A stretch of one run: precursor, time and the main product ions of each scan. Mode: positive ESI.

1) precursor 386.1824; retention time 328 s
Masse 80.9471, Int. 0.04
Masse 121.0395, Int. 0.04
Masse 123.0776, Int. 0.04
Masse 132.8301, Int. 0.04
Masse 135.1172, Int. 0.03
Masse 156.0346, Int. 0.03
Masse 168.0032, Int. 0.04
Masse 175.1108, Int. 0.03
Masse 197.0548, Int. 0.03
Masse 202.1294, Int. 0.03
Masse 205.9912, Int. 0.04
Masse 217.1588, Int. 0.12
Masse 217.1921, Int. 0.03
Masse 218.1722, Int. 0.03
Masse 223.0343, Int. 0.03
Masse 223.7444, Int. 0.04
Masse 223.9407, Int. 0.03
Masse 233.0964, Int. 0.03
Masse 233.1900, Int. 1.00
Masse 234.1908, Int. 0.15
Masse 235.1939, Int. 0.04
Masse 236.1900, Int. 0.03
Masse 247.0754, Int. 0.03
Masse 265.1581, Int. 0.03
Masse 270.8987, Int. 0.03
Masse 282.9690, Int. 0.03
Masse 313.1319, Int. 0.03
Masse 341.1443, Int. 0.04

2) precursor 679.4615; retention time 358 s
Masse 176.0670, Int. 0.08
Masse 201.1302, Int. 0.08
Masse 213.1449, Int. 0.09
Masse 223.1056, Int. 0.08
Masse 242.1787, Int. 0.09
Masse 243.1387, Int. 0.12
Masse 247.0067, Int. 0.09
Masse 247.1161, Int. 0.11
Masse 307.1144, Int. 0.08
Masse 329.9514, Int. 0.08
Masse 331.2164, Int. 0.07
Masse 373.0432, Int. 0.09
Masse 387.4311, Int. 0.10
Masse 389.1350, Int. 0.08
Masse 390.2062, Int. 0.11
Masse 391.1885, Int. 0.08
Masse 396.0908, Int. 0.11
Masse 397.0567, Int. 0.08
Masse 458.1924, Int. 0.10
Masse 459.0566, Int. 0.09
Masse 459.9386, Int. 0.07
Masse 467.0469, Int. 0.09
Masse 506.0814, Int. 0.07
Masse 528.9894, Int. 0.09
Masse 537.2234, Int. 0.07
Masse 570.0258, Int. 0.12
Masse 636.0425, Int. 0.08
Masse 679.4569, Int. 1.00

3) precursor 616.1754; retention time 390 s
Masse 126.9827, Int. 0.21
Masse 164.9288, Int. 0.14
Masse 217.0514, Int. 0.16
Masse 251.9769, Int. 0.14
Masse 266.9153, Int. 0.12
Masse 277.9653, Int. 0.19
Masse 300.8550, Int. 0.13
Masse 301.2034, Int. 0.14
Masse 309.1695, Int. 0.15
Masse 316.9387, Int. 0.15
Masse 339.2157, Int. 0.14
Masse 341.1552, Int. 0.16
Masse 367.1614, Int. 0.12
Masse 369.2021, Int. 0.13
Masse 404.0664, Int. 0.17
Masse 418.9984, Int. 0.13
Masse 429.2614, Int. 0.14
Masse 453.0199, Int. 0.15
Masse 521.1227, Int. 0.12
Masse 542.3217, Int. 0.13
Masse 545.0703, Int. 0.16
Masse 556.2185, Int. 0.12
Masse 557.1626, Int. 0.20
Masse 558.3771, Int. 0.13
Masse 567.3139, Int. 0.15
Masse 580.2701, Int. 0.14
Masse 582.2303, Int. 0.16
Masse 616.1805, Int. 1.00

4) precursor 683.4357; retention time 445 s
Masse 133.0824, Int. 0.06
Masse 136.0849, Int. 0.08
Masse 137.1351, Int. 0.06
Masse 149.0553, Int. 0.10
Masse 229.9510, Int. 0.07
Masse 312.9248, Int. 0.07
Masse 339.1833, Int. 0.06
Masse 341.2990, Int. 0.07
Masse 349.2291, Int. 0.06
Masse 373.2280, Int. 0.09
Masse 401.1714, Int. 0.07
Masse 406.2238, Int. 0.06
Masse 408.2134, Int. 0.07
Masse 409.3267, Int. 0.07
Masse 411.1788, Int. 0.07
Masse 413.2734, Int. 0.08
Masse 462.2655, Int. 0.07
Masse 483.2526, Int. 0.06
Masse 490.0364, Int. 0.06
Masse 523.2542, Int. 0.07
Masse 539.3917, Int. 0.06
Masse 560.7151, Int. 0.09
Masse 585.3629, Int. 0.06
Masse 594.1487, Int. 0.11
Masse 598.3376, Int. 0.07
Masse 668.8414, Int. 0.08
Masse 671.6307, Int. 0.09
Masse 683.4328, Int. 1.00

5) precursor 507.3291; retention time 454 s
Masse 89.0582, Int. 0.11
Masse 113.0575, Int. 0.10
Masse 117.0682, Int. 0.12
Masse 118.9707, Int. 0.14
Masse 123.0885, Int. 0.11
Masse 138.0488, Int. 0.09
Masse 142.0360, Int. 0.09
Masse 155.0701, Int. 0.10
Masse 159.1187, Int. 0.09
Masse 170.9817, Int. 0.11
Masse 196.0624, Int. 0.11
Masse 207.1109, Int. 0.09
Masse 209.1298, Int. 0.09
Masse 262.0337, Int. 0.11
Masse 271.8251, Int. 0.11
Masse 281.1092, Int. 0.10
Masse 305.9099, Int. 0.12
Masse 307.1802, Int. 0.10
Masse 319.2288, Int. 0.09
Masse 325.2163, Int. 0.11
Masse 367.3120, Int. 0.18
Masse 418.2254, Int. 0.09
Masse 423.1097, Int. 0.17
Masse 445.3226, Int. 0.13
Masse 453.1677, Int. 0.11
Masse 453.3327, Int. 0.10
Masse 461.2008, Int. 0.10
Masse 507.3255, Int. 1.00

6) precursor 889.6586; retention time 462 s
Masse 234.0443, Int. 0.13
Masse 247.0567, Int. 0.13
Masse 249.9050, Int. 0.12
Masse 325.2310, Int. 0.10
Masse 358.8636, Int. 0.11
Masse 375.2667, Int. 0.14
Masse 377.2592, Int. 0.15
Masse 379.3354, Int. 0.11
Masse 383.2130, Int. 0.11
Masse 385.1806, Int. 0.11
Masse 408.2531, Int. 0.10
Masse 409.1855, Int. 0.10
Masse 421.3375, Int. 0.11
Masse 434.8397, Int. 0.13
Masse 450.2657, Int. 0.11
Masse 453.9006, Int. 0.10
Masse 456.7893, Int. 0.11
Masse 507.1373, Int. 0.11
Masse 517.2550, Int. 0.10
Masse 537.3954, Int. 1.00
Masse 538.3962, Int. 0.53
Masse 539.3929, Int. 0.16
Masse 555.3144, Int. 0.11
Masse 696.4017, Int. 0.10
Masse 703.6755, Int. 0.10
Masse 767.2902, Int. 0.10
Masse 770.1893, Int. 0.15
Masse 777.2668, Int. 0.09

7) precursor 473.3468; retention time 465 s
Masse 85.9604, Int. 0.11
Masse 109.0649, Int. 0.10
Masse 121.0680, Int. 0.14
Masse 127.9501, Int. 0.10
Masse 139.0762, Int. 0.07
Masse 173.1671, Int. 0.12
Masse 176.8196, Int. 0.09
Masse 181.0875, Int. 0.08
Masse 203.0433, Int. 0.07
Masse 213.0724, Int. 0.07
Masse 230.2433, Int. 0.07
Masse 253.1807, Int. 0.10
Masse 324.3318, Int. 0.11
Masse 329.2044, Int. 0.07
Masse 343.2220, Int. 0.06
Masse 345.1951, Int. 0.08
Masse 346.8961, Int. 0.09
Masse 351.2265, Int. 0.09
Masse 355.9062, Int. 0.09
Masse 375.1772, Int. 0.09
Masse 388.2767, Int. 0.10
Masse 405.8829, Int. 0.10
Masse 414.1909, Int. 0.07
Masse 418.1772, Int. 0.07
Masse 426.1456, Int. 0.08
Masse 446.1962, Int. 0.09
Masse 469.2319, Int. 0.07
Masse 473.3453, Int. 1.00

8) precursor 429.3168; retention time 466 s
Masse 55.0314, Int. 0.07
Masse 74.9444, Int. 0.12
Masse 109.1023, Int. 0.09
Masse 119.0880, Int. 0.10
Masse 121.0265, Int. 0.07
Masse 135.0803, Int. 0.07
Masse 146.9175, Int. 0.07
Masse 149.0163, Int. 0.07
Masse 149.1425, Int. 0.07
Masse 176.0671, Int. 0.08
Masse 183.1209, Int. 0.08
Masse 210.9941, Int. 0.07
Masse 238.1310, Int. 0.08
Masse 271.8419, Int. 0.09
Masse 283.1196, Int. 0.07
Masse 303.1249, Int. 0.06
Masse 305.2571, Int. 0.07
Masse 322.9837, Int. 0.07
Masse 324.3330, Int. 0.13
Masse 327.1878, Int. 0.06
Masse 337.1977, Int. 0.08
Masse 340.2309, Int. 0.07
Masse 359.2668, Int. 0.07
Masse 369.9476, Int. 0.06
Masse 371.1568, Int. 0.10
Masse 389.1704, Int. 0.07
Masse 422.1909, Int. 0.10
Masse 429.3190, Int. 1.00

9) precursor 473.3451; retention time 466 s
Masse 134.1001, Int. 0.09
Masse 140.0720, Int. 0.15
Masse 142.9450, Int. 0.10
Masse 158.8983, Int. 0.10
Masse 163.1105, Int. 0.12
Masse 175.1188, Int. 0.11
Masse 179.1454, Int. 0.15
Masse 186.9416, Int. 0.15
Masse 191.0956, Int. 0.11
Masse 221.1148, Int. 0.10
Masse 224.1758, Int. 0.14
Masse 225.0994, Int. 0.16
Masse 232.0567, Int. 0.09
Masse 267.2014, Int. 0.12
Masse 274.8392, Int. 0.10
Masse 312.1549, Int. 0.10
Masse 339.1904, Int. 0.14
Masse 363.1808, Int. 0.12
Masse 371.3062, Int. 0.09
Masse 399.2423, Int. 0.09
Masse 409.2539, Int. 0.12
Masse 413.3014, Int. 0.11
Masse 425.1081, Int. 0.19
Masse 437.1601, Int. 0.09
Masse 441.9445, Int. 0.09
Masse 451.2239, Int. 0.09
Masse 455.3630, Int. 0.12
Masse 473.3473, Int. 1.00

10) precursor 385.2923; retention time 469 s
Masse 95.0830, Int. 0.07
Masse 104.0543, Int. 0.05
Masse 138.1377, Int. 0.07
Masse 153.1037, Int. 0.04
Masse 205.0281, Int. 0.03
Masse 231.1823, Int. 0.06
Masse 265.0740, Int. 0.03
Masse 269.1936, Int. 0.03
Masse 283.2801, Int. 0.07
Masse 283.8559, Int. 0.06
Masse 301.0829, Int. 0.05
Masse 314.2868, Int. 0.06
Masse 319.2541, Int. 0.03
Masse 324.3255, Int. 0.35
Masse 324.3891, Int. 0.03
Masse 325.3320, Int. 0.16
Masse 326.0740, Int. 0.05
Masse 327.2273, Int. 0.04
Masse 341.2068, Int. 0.04
Masse 343.1704, Int. 0.04
Masse 345.2209, Int. 0.04
Masse 348.2970, Int. 0.05
Masse 350.1060, Int. 0.05
Masse 352.1136, Int. 0.04
Masse 383.2348, Int. 0.08
Masse 383.3492, Int. 0.07
Masse 385.2915, Int. 1.00

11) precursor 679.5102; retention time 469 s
Masse 186.1921, Int. 0.10
Masse 192.1136, Int. 0.09
Masse 194.1136, Int. 0.09
Masse 206.0398, Int. 0.10
Masse 210.1143, Int. 0.11
Masse 216.9168, Int. 0.08
Masse 230.1377, Int. 0.12
Masse 306.8741, Int. 0.10
Masse 315.2355, Int. 0.08
Masse 317.9590, Int. 0.09
Masse 318.2071, Int. 0.10
Masse 321.2355, Int. 0.11
Masse 336.1293, Int. 0.08
Masse 341.2619, Int. 0.10
Masse 349.2380, Int. 0.09
Masse 350.2659, Int. 0.17
Masse 351.1072, Int. 0.09
Masse 351.1967, Int. 0.09
Masse 351.2489, Int. 1.00
Masse 352.2547, Int. 0.25
Masse 371.7658, Int. 0.08
Masse 381.0253, Int. 0.09
Masse 383.2558, Int. 0.08
Masse 427.2995, Int. 0.08
Masse 537.4860, Int. 0.08
Masse 557.3400, Int. 0.09
Masse 677.3968, Int. 0.14
Masse 677.4837, Int. 0.10

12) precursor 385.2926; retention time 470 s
Masse 84.0453, Int. 0.05
Masse 121.0987, Int. 0.14
Masse 142.9474, Int. 0.08
Masse 148.9241, Int. 0.04
Masse 157.0993, Int. 0.06
Masse 171.1094, Int. 0.05
Masse 199.0186, Int. 0.09
Masse 209.1128, Int. 0.09
Masse 237.2177, Int. 0.05
Masse 257.2647, Int. 0.06
Masse 271.1083, Int. 0.08
Masse 299.2301, Int. 0.04
Masse 301.7904, Int. 0.05
Masse 324.3245, Int. 0.41
Masse 325.1666, Int. 0.07
Masse 325.3228, Int. 0.08
Masse 341.1885, Int. 0.08
Masse 341.6844, Int. 0.04
Masse 348.2859, Int. 0.07
Masse 382.3302, Int. 0.05
Masse 383.2778, Int. 0.08
Masse 385.2914, Int. 1.00

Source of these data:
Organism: Mus musculus
MS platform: maXis
This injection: health: healthy; sex: female; extract: ethanol-water (9:1); method: extraction ethanol-water (9:1); C18 positive ESI; genotype: specific pathogen free
Project: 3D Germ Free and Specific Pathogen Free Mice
